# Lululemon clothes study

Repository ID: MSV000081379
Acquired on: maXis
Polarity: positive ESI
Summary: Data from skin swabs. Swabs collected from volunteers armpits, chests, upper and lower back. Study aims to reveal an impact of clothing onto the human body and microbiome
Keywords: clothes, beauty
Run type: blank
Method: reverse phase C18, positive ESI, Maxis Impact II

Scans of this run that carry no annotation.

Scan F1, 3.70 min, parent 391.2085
peak_mz|abundance
111.0306|24
111.0915|33
123.1191|23
133.0728|27
137.0581|31
151.0772|50
163.0708|24
167.0827|33
171.1150|23
177.0289|26
185.0536|28
223.1233|24
245.1404|40
275.0834|24
281.1109|24
297.1877|25
307.0909|30
309.1779|25
329.1848|25
335.1626|29
353.2241|25
354.1379|37
355.1791|38
360.1633|24
361.1655|33
369.1072|24
371.2100|27
373.1831|34
374.2068|30
375.2002|28
375.2503|29
389.1212|24
389.1528|35
389.1927|41
389.2482|46
391.2058|100

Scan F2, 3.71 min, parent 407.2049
peak_mz|abundance
105.0900|16
121.0992|11
153.1019|14
173.1163|14
182.0967|14
183.1059|12
185.0756|11
197.0875|12
203.0732|16
209.1543|13
217.1612|12
227.1307|11
231.1762|12
234.1257|14
235.1279|15
239.0327|12
242.1091|11
245.1416|18
251.1286|23
253.0442|14
269.1217|12
270.1452|12
291.1937|16
293.1311|14
293.1517|13
297.1608|11
305.1751|13
307.1508|14
309.1669|18
331.1322|15
349.1792|13
361.1737|14
387.1603|14
391.2093|14
391.2392|16
407.2010|100

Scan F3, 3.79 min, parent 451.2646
peak_mz|abundance
95.0875|14
122.0322|13
123.0772|15
125.0959|18
135.0831|16
138.0508|15
147.1144|17
151.0769|23
151.1098|13
183.1029|13
195.1050|16
197.1236|15
225.0433|14
227.1256|26
228.1369|14
231.1214|14
261.1302|14
267.1517|14
276.0984|17
281.1244|14
311.1912|14
321.1162|16
322.1305|15
336.1479|14
349.1936|15
363.2237|27
381.2210|18
393.1229|15
417.2076|14
417.2930|14
431.2270|23
435.2682|14
436.2326|16
449.2122|37
449.2569|31
451.2653|100

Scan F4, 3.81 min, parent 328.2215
peak_mz|abundance
95.0623|24
109.0982|23
118.0548|20
131.0727|21
133.0982|21
137.1352|18
141.0730|18
155.1190|18
165.1195|20
167.1061|23
168.0996|20
176.0421|20
176.1637|21
177.1271|23
182.1261|23
209.1144|32
212.1253|19
212.1601|27
227.1637|21
228.1761|22
236.1744|19
237.1549|19
244.0930|19
250.0876|20
253.1010|35
257.1087|21
263.1632|19
283.1851|27
291.1883|41
295.1875|38
309.1808|21
310.2140|34
311.1808|40
313.2019|24
318.1364|19
328.2242|100

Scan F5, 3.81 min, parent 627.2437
peak_mz|abundance
95.0526|28
115.0556|38
127.0727|27
130.0896|29
139.0753|29
149.0629|50
150.0663|36
167.0469|31
168.0909|29
175.1080|27
181.0509|31
182.0977|29
191.0692|40
201.1111|30
203.0674|41
209.0802|100
210.0844|49
211.0925|33
217.0612|27
233.0833|27
271.0590|28
321.1677|32
322.2164|27
337.1858|27
349.1268|27
353.1945|27
391.1159|27
396.1218|29
418.1561|27
564.6964|36
573.3278|28
606.2015|33
616.6953|29
624.3437|33
625.2581|38
625.3417|35

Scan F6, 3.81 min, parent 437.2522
peak_mz|abundance
93.0710|23
97.0629|18
105.0695|20
111.0496|23
112.0845|18
169.1330|24
179.0645|25
181.0634|21
185.0944|21
193.0943|23
202.1178|23
205.0787|21
209.1311|31
213.1145|21
221.1587|19
225.0703|20
231.1518|19
233.0799|26
239.1556|22
259.0827|18
265.1019|18
277.1651|21
278.2104|34
310.1769|19
363.2200|21
369.2262|37
384.1564|25
394.0911|19
403.2709|24
411.1487|34
421.1873|19
434.7783|27
435.1605|32
435.2361|92
435.2727|61
437.2498|100

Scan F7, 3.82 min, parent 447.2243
peak_mz|abundance
93.0710|42
105.0736|53
112.0866|42
121.0619|43
123.0839|46
131.0499|45
149.0549|49
187.0742|42
195.1379|41
197.1544|46
217.0554|57
227.1295|55
231.1397|42
233.1119|39
241.1091|49
243.1294|41
245.1394|54
259.1396|43
260.0710|41
267.1225|42
280.1004|43
290.1714|54
293.1835|41
305.1470|45
313.1407|39
313.1865|41
320.1108|46
321.2198|39
326.1247|45
393.2550|66
405.2222|41
411.2010|100
429.2078|62
430.2218|41
431.2260|47
445.2298|53

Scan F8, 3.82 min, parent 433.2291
peak_mz|abundance
95.0565|45
99.0527|54
110.0487|48
137.1049|43
143.1084|100
147.0855|45
155.1091|45
158.0871|43
163.0812|49
170.1290|45
173.0952|46
174.1448|55
177.1324|49
181.1250|52
196.0905|66
209.0821|45
215.0648|43
219.1111|46
233.0806|79
234.1499|73
243.1248|51
256.1708|60
261.1705|45
264.1276|48
267.1388|52
293.1336|60
306.6830|55
348.0782|48
379.2367|46
397.2168|52
399.1958|51
401.2273|52
413.2876|54
417.2369|76
418.2823|45
431.2118|73

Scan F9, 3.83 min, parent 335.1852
peak_mz|abundance
93.0690|7
109.0690|8
113.0628|7
121.1035|11
123.1192|9
125.0603|5
138.0930|7
147.1217|9
155.1066|5
160.1167|8
165.1271|10
167.0700|6
168.0599|11
169.0864|7
175.0869|12
176.0632|9
189.0903|6
191.1084|8
194.0516|7
197.1124|8
199.0997|6
205.1242|6
218.1187|9
221.1408|7
229.1186|8
237.1089|7
248.0979|8
277.1462|6
280.1469|5
306.1879|7
309.0660|7
319.1067|6
319.1316|8
333.1497|7
333.1751|7
335.1834|100

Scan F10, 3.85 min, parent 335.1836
peak_mz|abundance
97.0668|6
99.0467|5
105.0674|5
107.0836|6
114.0623|5
123.0830|6
126.0622|6
127.1086|5
137.0629|6
147.1072|4
149.0993|6
155.1115|6
165.0913|5
167.0806|5
174.0948|5
181.0874|4
184.0743|8
186.1335|5
195.1351|6
196.1127|6
217.1614|5
235.1015|5
269.2226|7
275.1496|5
278.1384|5
279.1445|5
297.1707|6
301.1456|4
304.0902|6
315.1631|5
317.2109|4
319.1138|6
319.1653|5
331.9948|6
333.1732|8
335.1831|100

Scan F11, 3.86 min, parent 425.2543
peak_mz|abundance
97.1061|36
101.0609|38
113.0162|34
117.0938|41
124.0557|36
127.0682|33
151.0536|32
151.1245|40
167.0288|30
173.0952|34
173.1318|36
179.0725|34
179.1018|30
184.1338|30
191.0726|35
203.1439|36
223.1336|35
225.1111|65
246.1163|32
250.1095|41
251.1278|32
253.1501|45
263.1308|31
289.1105|34
293.1813|32
297.0677|31
297.1089|38
345.2194|34
380.1193|32
389.2058|33
393.1901|33
406.6906|34
409.2527|40
410.2728|34
423.1934|46
423.2326|100

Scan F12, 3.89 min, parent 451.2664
peak_mz|abundance
97.0650|32
109.0650|16
109.0930|19
120.0889|15
137.0934|18
147.1147|16
153.0836|19
167.0690|18
191.0784|24
193.0850|16
206.0897|16
227.1287|26
231.1188|17
231.1400|17
237.0133|19
245.1398|41
251.1628|27
275.1571|17
299.1656|16
305.2030|16
306.0908|15
320.2074|15
321.0204|15
342.1373|19
351.2357|18
378.1616|16
391.1045|17
391.2069|29
393.2259|36
398.1979|15
431.2326|26
432.2292|28
433.2612|15
449.2169|31
449.2551|57
451.2657|100

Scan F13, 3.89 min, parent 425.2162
peak_mz|abundance
91.0534|27
101.0621|50
107.0858|27
114.0965|31
121.1058|28
123.0399|25
139.0819|38
149.0534|27
157.0649|31
167.0677|26
167.1114|27
175.0977|27
178.1040|27
183.1029|43
190.0942|30
195.1048|30
207.1317|26
217.1172|26
223.1060|27
231.1351|26
239.1251|27
255.1394|26
262.1339|26
274.1632|29
306.1814|27
309.1925|26
317.1997|26
328.2071|27
367.2204|43
388.1837|29
393.2302|27
395.1280|27
409.2582|38
423.2047|56
423.2361|52
425.2129|100

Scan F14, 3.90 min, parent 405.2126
peak_mz|abundance
93.0730|38
107.0879|20
125.0965|22
149.0971|19
152.0638|27
157.0938|29
161.0848|33
171.1021|21
175.1015|23
187.0959|20
199.0971|55
217.1166|61
217.1404|28
223.1073|22
227.1277|90
228.1305|31
230.1178|21
243.1232|21
245.1388|100
263.1247|20
297.1986|20
307.1509|19
310.1142|19
323.1218|20
351.2589|20
355.2076|21
361.1511|20
369.2292|21
373.1747|20
373.2211|29
373.2670|20
385.2212|33
386.2219|28
387.1435|24
387.1996|93
388.2096|31

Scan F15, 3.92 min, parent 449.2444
peak_mz|abundance
84.9014|16
86.9634|16
105.0696|17
107.0919|17
113.0587|18
135.0815|26
159.1055|17
171.0812|17
187.0314|16
193.1016|16
220.7711|17
221.0878|18
223.1357|16
227.1250|39
228.1312|32
230.1570|24
232.1371|16
245.1395|16
261.1360|23
284.1380|18
307.1404|21
317.0294|17
320.2002|20
333.1611|17
333.1887|30
344.1071|16
378.2003|17
393.3881|17
413.2167|23
413.2962|17
429.2430|26
431.2351|34
432.2367|20
433.2495|19
447.2381|28
449.2484|100

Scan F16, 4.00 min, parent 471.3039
peak_mz|abundance
91.0573|14
124.1137|12
126.0939|12
137.0632|15
139.1132|14
141.0814|16
147.0496|13
157.1125|14
173.0537|16
194.1132|14
202.1040|21
225.1455|12
227.1310|12
231.1058|12
245.1387|12
263.0830|12
272.1492|16
284.1838|15
293.1718|13
324.2191|15
327.1944|14
331.1870|25
351.1436|12
371.2205|47
381.2315|14
392.2203|17
399.2481|14
411.2021|13
413.2076|16
417.2941|12
433.2981|14
434.1566|13
468.2972|13
469.2446|14
469.2554|21
471.3087|100

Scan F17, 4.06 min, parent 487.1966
peak_mz|abundance
113.0629|7
127.0774|8
154.1237|7
161.0633|8
161.0948|9
175.1056|7
177.0346|8
193.0518|7
211.1116|10
216.1500|7
223.1349|7
231.1410|7
244.1369|8
245.0798|7
251.1219|8
261.1122|16
262.1533|8
269.1447|8
279.1550|9
317.1146|7
325.1037|8
325.1428|100
326.1495|16
335.1799|8
365.1853|9
392.1016|8
399.1761|7
410.1928|7
417.2286|11
423.2583|12
424.2340|9
433.2863|8
451.2667|9
459.1710|7
485.1554|7
485.2332|19

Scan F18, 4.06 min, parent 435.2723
peak_mz|abundance
93.0711|12
127.0729|12
157.0889|31
167.1114|13
171.1073|20
175.1002|12
183.0655|13
189.1118|16
193.0617|14
195.1075|12
199.1337|11
209.1544|12
213.1142|62
227.1279|48
228.1268|12
231.1205|53
245.1365|71
251.1579|13
257.1218|11
261.1515|11
274.1335|12
296.0599|14
308.1289|11
313.1833|11
377.2076|11
383.2086|27
401.2176|74
415.1587|13
415.2312|14
416.2448|13
417.2192|16
419.6891|14
426.7398|11
433.2309|14
433.2495|21
435.2731|100

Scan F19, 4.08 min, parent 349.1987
peak_mz|abundance
107.0855|8
109.0689|9
125.0935|11
127.0725|8
147.1182|12
151.1120|8
152.1150|10
155.0171|12
163.0733|11
167.1444|10
176.0049|8
183.1102|8
184.0741|8
191.1109|10
193.1564|10
195.0986|8
195.1320|8
215.1492|9
219.0842|13
221.1494|9
223.0964|10
235.0951|8
250.0998|11
277.1978|8
287.1158|14
287.1934|10
291.1454|10
302.0998|11
304.2322|10
313.2036|8
315.1987|9
323.1496|13
330.6749|8
331.1748|9
347.1855|16
349.1982|100

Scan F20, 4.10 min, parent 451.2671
peak_mz|abundance
93.0730|6
99.0488|10
107.0878|6
121.1058|7
122.9934|8
127.0750|6
139.1106|12
149.0898|6
151.0291|6
151.1271|6
160.9975|8
187.1021|8
204.1814|7
208.1014|7
209.0697|8
225.1540|10
231.1398|7
239.1373|7
245.1584|7
257.1568|7
266.1081|6
269.1967|8
315.1916|7
331.2190|7
333.2093|11
335.1818|16
336.1847|10
393.2257|11
414.2258|7
418.1318|7
431.1734|7
433.2568|14
434.2610|11
435.2502|8
449.2460|29
451.2659|100

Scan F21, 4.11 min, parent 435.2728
peak_mz|abundance
97.1011|10
113.0989|11
125.0960|11
127.8575|10
158.0722|12
167.0695|10
177.0530|12
181.1198|12
186.1065|11
189.1123|12
208.0899|10
209.0880|10
209.1133|11
213.0458|11
213.1090|14
213.1389|10
214.0994|10
227.1301|39
228.1312|17
231.1205|29
233.0831|10
234.1195|10
245.1373|35
297.1160|10
319.1474|12
335.1740|10
343.2393|10
351.2624|11
377.1552|11
383.2023|19
401.2192|41
402.2206|15
415.2278|14
433.2235|19
433.2605|26
435.2681|100

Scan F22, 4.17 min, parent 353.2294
peak_mz|abundance
96.0884|8
97.0983|10
99.0468|9
141.0930|8
143.1085|8
153.0994|7
166.0960|9
173.1032|8
189.1343|10
193.0959|8
197.0846|9
203.1101|7
207.1402|7
233.0877|9
236.0921|10
237.1551|8
264.0849|7
281.1915|8
289.1786|11
291.2072|9
293.2157|7
299.2000|7
300.1169|7
300.1687|7
301.2185|9
317.2083|7
318.1472|8
319.2565|7
327.1831|7
334.1674|9
334.2076|8
337.1312|8
337.1897|7
351.1393|11
351.2181|21
353.2293|100

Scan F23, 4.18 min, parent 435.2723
peak_mz|abundance
81.0325|8
99.0448|10
123.0818|9
126.1049|8
143.1085|11
163.1143|8
163.1322|9
167.1551|11
176.9842|9
184.1015|11
193.1208|9
207.0685|8
209.0823|8
216.0884|8
221.1055|8
241.1463|17
263.1346|9
267.1227|9
269.1576|11
281.1047|8
285.1156|10
291.0679|8
293.1339|12
307.2345|9
319.1461|8
335.1777|10
346.2455|8
359.2083|8
365.2156|8
377.1978|10
397.1652|11
416.1471|8
417.2720|11
433.2214|15
433.2562|14
435.2699|100

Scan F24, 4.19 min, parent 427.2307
peak_mz|abundance
83.0490|4
95.0506|5
97.0668|4
101.0606|5
107.0836|5
123.0851|6
127.1086|4
128.0420|4
141.0920|4
165.1322|4
182.1206|5
184.0770|4
187.1292|4
191.1111|4
196.1517|4
202.1120|4
206.1551|4
209.1597|4
227.1235|4
229.1577|4
240.1235|4
241.1955|4
291.1930|5
307.1643|4
325.0799|4
329.1777|5
350.1469|5
369.2068|4
393.2328|5
408.2020|4
409.2609|5
411.2454|4
412.2719|4
425.2132|9
425.2449|9
427.2306|100

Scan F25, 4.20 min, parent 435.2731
peak_mz|abundance
95.0506|7
120.0778|7
123.0816|6
129.0558|6
141.0668|8
155.0693|6
165.0938|6
171.1044|6
177.1350|7
181.0499|7
184.0743|8
185.1160|7
195.0941|6
208.0667|7
209.1085|7
226.0811|7
229.1245|6
235.1025|6
251.1593|8
266.0916|7
276.0951|6
293.1358|9
327.1971|6
333.1496|9
335.1846|9
341.1355|6
356.0557|7
364.2301|7
414.7340|11
415.1523|6
415.2425|7
417.2617|13
419.2256|7
433.1808|6
433.2211|9
435.2691|100

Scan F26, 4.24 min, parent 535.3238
peak_mz|abundance
92.9480|12
93.0690|15
113.0966|9
125.0981|10
127.0794|8
151.0828|9
162.0603|10
163.1105|9
177.1270|9
185.0807|9
186.0927|11
220.1202|8
233.1208|8
243.1759|9
257.1788|9
261.1060|13
267.1568|12
289.1342|15
296.1793|11
318.2214|11
325.1087|11
335.1797|11
357.0973|10
362.2451|9
365.1847|10
385.2538|22
387.2341|10
427.2946|10
465.3743|11
485.2451|11
497.3114|10
517.3173|15
519.2349|9
533.2676|16
533.3154|21
535.3248|100

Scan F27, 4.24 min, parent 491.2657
peak_mz|abundance
105.0572|19
107.0795|35
109.0669|21
109.1023|21
119.0847|25
139.0165|21
143.1107|22
165.0887|19
177.0567|19
191.1043|19
193.1344|21
198.1286|22
227.1225|47
229.1396|21
234.1131|21
247.0920|22
253.1389|22
261.1124|25
268.1551|22
271.1342|21
275.0174|23
284.1509|28
296.2136|19
307.1678|23
318.0829|19
327.1538|24
333.0842|19
335.1573|29
337.1124|25
356.2511|26
365.2989|25
451.1318|25
455.2568|21
467.7487|21
489.2457|45
491.2604|100

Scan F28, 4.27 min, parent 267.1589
peak_mz|abundance
93.0900|12
99.0802|8
109.0667|13
110.0611|14
113.0605|13
124.0799|13
125.0980|16
127.0747|14
154.1257|15
162.0981|12
179.0722|17
181.0845|7
183.0946|12
185.0886|10
186.0626|17
191.1081|8
205.1553|16
207.1445|17
209.1208|15
213.1267|11
224.1744|6
225.1445|9
231.1393|13
238.1430|13
246.0535|8
249.1441|10
249.1809|9
251.1618|13
267.1555|100

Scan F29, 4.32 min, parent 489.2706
peak_mz|abundance
95.0506|29
147.0831|29
193.0587|25
209.0648|26
221.0876|25
227.1296|79
233.1027|31
237.1672|25
245.1384|100
251.1152|25
265.1505|24
277.1419|39
289.1681|24
290.1646|35
290.1917|25
299.0550|24
309.1627|29
320.1535|24
335.1807|29
335.2358|39
338.1225|25
345.2417|25
346.2096|34
375.2429|30
376.1925|27
400.2107|30
401.7300|25
435.3015|27
452.2847|31
456.2391|30
469.1488|45
469.3112|27
471.2599|26
473.2349|32
487.1537|40
487.2578|36

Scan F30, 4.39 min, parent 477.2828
peak_mz|abundance
99.0446|36
107.0786|20
147.0539|28
152.0830|25
163.0758|18
163.1496|21
167.1080|19
189.1152|20
189.1640|19
199.1472|18
203.0387|19
205.1211|20
207.1237|24
231.1441|20
236.0930|19
247.0886|20
247.1216|21
258.1376|18
263.1240|38
264.1652|21
267.0960|19
267.1664|26
299.1372|20
340.1942|20
359.2754|24
391.2649|20
397.2158|20
400.3854|18
405.1895|20
432.2938|18
435.2303|22
439.2612|21
457.2486|45
467.7569|23
475.2611|78
477.2838|100
